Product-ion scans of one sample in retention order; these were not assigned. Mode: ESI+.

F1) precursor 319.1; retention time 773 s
317.9 35
319.0 999
319.3 106

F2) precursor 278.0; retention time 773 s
276.5 143
277.9 999
278.2 240

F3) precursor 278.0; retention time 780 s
276.5 187
277.9 999
278.2 300

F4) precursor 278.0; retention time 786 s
276.1 661
278.0 999
278.2 314

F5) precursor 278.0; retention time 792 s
276.1 270
278.0 999

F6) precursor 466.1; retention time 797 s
464.1 999
466.0 418
466.2 800

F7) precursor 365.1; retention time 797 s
363.0 999
364.9 403
365.2 633

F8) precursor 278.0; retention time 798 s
276.1 254
277.9 999

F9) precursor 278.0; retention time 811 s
277.1 999
277.6 57
278.1 519

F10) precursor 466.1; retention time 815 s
464.1 999
464.3 25
466.1 197

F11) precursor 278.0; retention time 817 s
276.1 308
276.3 417
278.1 999

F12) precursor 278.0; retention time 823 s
276.1 328
276.3 230
278.0 999

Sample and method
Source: Heteropterys umbellata
Mass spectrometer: Amazon SL (Bruker Daltonics amaZon series)
Preparation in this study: Dried plant material extracted with 80% ethanol. Phenomenex C18 Luna column (250x4.6 mm, 5 um), Bruker Amazon SL ion trap, ESI positive, MRM with diclofenac internal standard.
Extract: 80% ethanol
Material: leaves
Method: LC-MS/MS MRM positive mode, ion trap
Title: Quantification and validation (MRM) of analysis - compounds isolated from Heteropterys umbellata (Malpighiaceae)
